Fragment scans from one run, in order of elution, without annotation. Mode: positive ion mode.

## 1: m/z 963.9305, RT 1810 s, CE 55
mzs: [157.893, 220.192, 257.164, 499.459]
intensities: [96, 92, 100, 91]

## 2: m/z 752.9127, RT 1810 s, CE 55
mzs: [105.966, 248.302, 290.176, 566.353, 653.431, 690.281]
intensities: [88, 81, 100, 100, 93, 83]

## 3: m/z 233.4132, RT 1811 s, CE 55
mzs: [50.078, 50.423, 56.039, 59.518, 66.479, 84.278, 124.184, 157.701, 168.469, 190.985]
intensities: [68, 77, 63, 67, 73, 87, 91, 91, 100, 85]

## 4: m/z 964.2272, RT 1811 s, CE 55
mzs: [83.034, 211.022, 267.765, 340.240, 609.632, 916.305]
intensities: [66, 77, 79, 68, 71, 100]

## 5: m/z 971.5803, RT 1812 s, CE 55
mzs: [70.300, 76.271, 100.796, 650.115]
intensities: [75, 81, 86, 100]

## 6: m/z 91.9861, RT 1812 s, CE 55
mzs: [51.908, 54.189, 72.982, 74.860, 82.653]
intensities: [98, 100, 87, 89, 100]

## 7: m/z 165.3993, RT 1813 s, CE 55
mzs: [55.115, 58.734, 59.331, 60.778, 72.212, 75.718, 96.017, 132.599, 145.394]
intensities: [74, 75, 78, 83, 82, 88, 74, 100, 100]

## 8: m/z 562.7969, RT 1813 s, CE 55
mzs: [53.371, 55.333, 59.796, 70.161, 129.307, 192.291, 195.930, 392.831]
intensities: [74, 74, 100, 77, 79, 92, 94, 82]

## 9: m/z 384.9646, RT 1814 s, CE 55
mzs: [59.729, 83.451, 86.246, 196.208, 213.529, 253.160]
intensities: [74, 90, 100, 99, 85, 97]

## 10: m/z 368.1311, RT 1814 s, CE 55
mzs: [56.639, 62.143, 66.118, 71.384, 91.160, 104.465, 110.757, 139.438, 173.008, 229.453, 237.418, 306.847]
intensities: [62, 79, 60, 73, 66, 60, 69, 100, 65, 82, 67, 82]

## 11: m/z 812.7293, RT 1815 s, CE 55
mzs: [248.797, 297.836, 367.979, 571.273, 704.162]
intensities: [81, 90, 78, 100, 88]

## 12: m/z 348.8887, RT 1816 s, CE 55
mzs: [56.046, 63.505, 72.953, 116.175]
intensities: [97, 91, 98, 100]

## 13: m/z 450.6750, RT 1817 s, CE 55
mzs: [67.507, 72.021, 75.831, 111.606, 124.288, 221.792, 275.445, 383.462]
intensities: [75, 77, 85, 89, 85, 95, 79, 100]

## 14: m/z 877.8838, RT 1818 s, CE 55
mzs: [67.178, 74.477, 80.660, 399.275, 416.241, 487.616, 672.929]
intensities: [85, 83, 71, 77, 86, 93, 100]

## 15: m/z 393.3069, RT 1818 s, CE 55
mzs: [73.302, 80.800, 128.479]
intensities: [86, 83, 100]

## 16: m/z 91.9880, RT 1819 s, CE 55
mzs: [52.979, 80.177]
intensities: [98, 100]

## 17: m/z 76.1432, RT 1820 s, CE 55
mzs: [50.969, 57.116, 59.792]
intensities: [86, 100, 96]

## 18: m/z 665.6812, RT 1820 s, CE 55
mzs: [64.193, 64.850, 69.347, 71.171, 73.541, 75.155, 175.800, 386.290, 600.748]
intensities: [79, 85, 82, 79, 79, 88, 87, 97, 100]

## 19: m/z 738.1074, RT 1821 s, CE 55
mzs: [61.347, 67.769, 90.922, 128.371, 136.258, 213.336, 220.763, 253.382]
intensities: [72, 84, 100, 70, 92, 88, 76, 78]

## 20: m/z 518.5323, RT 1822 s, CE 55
mzs: [51.145, 70.070, 72.436, 130.744, 134.266, 338.141, 363.782]
intensities: [83, 78, 79, 86, 95, 94, 100]

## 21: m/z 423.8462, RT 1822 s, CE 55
mzs: [50.456, 67.553, 68.287, 72.930, 81.805, 110.097, 135.504, 169.793]
intensities: [85, 78, 79, 82, 94, 86, 100, 91]

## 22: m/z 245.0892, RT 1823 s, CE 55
mzs: [65.686, 78.226, 94.547]
intensities: [80, 85, 100]

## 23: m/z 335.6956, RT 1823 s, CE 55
mzs: [59.028, 106.016, 111.990, 295.201]
intensities: [75, 91, 86, 100]

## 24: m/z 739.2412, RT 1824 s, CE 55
mzs: [177.130, 424.332, 437.231, 457.467, 635.020]
intensities: [93, 84, 90, 88, 100]

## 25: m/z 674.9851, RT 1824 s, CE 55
mzs: [51.856, 64.085, 65.299, 71.602, 75.634, 121.587, 185.475, 474.244]
intensities: [71, 81, 75, 80, 79, 88, 88, 100]

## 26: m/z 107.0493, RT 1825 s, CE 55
mzs: [53.234, 62.144, 62.262, 67.016, 72.142, 75.000, 78.135, 85.717, 95.677, 101.212]
intensities: [84, 89, 99, 74, 72, 95, 95, 85, 100, 95]

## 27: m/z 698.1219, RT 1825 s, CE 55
mzs: [56.358, 59.697, 60.853, 61.166, 68.128, 71.294, 76.686, 94.582, 144.662, 166.334, 274.216, 647.114]
intensities: [70, 79, 67, 76, 80, 83, 73, 97, 89, 84, 89, 100]

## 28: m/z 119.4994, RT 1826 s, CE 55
mzs: [50.115, 69.605, 72.422, 87.282, 87.625, 91.030, 91.177, 111.202]
intensities: [81, 83, 75, 88, 81, 100, 81, 92]

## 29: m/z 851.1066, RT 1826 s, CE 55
mzs: [72.848, 98.109, 264.688, 273.603, 471.948, 537.383]
intensities: [78, 78, 84, 85, 81, 100]

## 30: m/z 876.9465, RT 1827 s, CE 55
mzs: [71.517, 113.132, 147.664, 166.269, 219.636, 236.572, 490.968, 752.514]
intensities: [63, 78, 69, 75, 92, 100, 84, 81]

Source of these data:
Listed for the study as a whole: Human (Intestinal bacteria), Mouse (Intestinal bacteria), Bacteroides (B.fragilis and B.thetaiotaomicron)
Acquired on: Thermo Q-Exactive HF
Method: Fmoc-derivatization-LC-HRMS
Material: microbial cells
Treatment: 13C-labelled inulin tracer
Time: 24 h
Sample: sample source: Human feces
Title: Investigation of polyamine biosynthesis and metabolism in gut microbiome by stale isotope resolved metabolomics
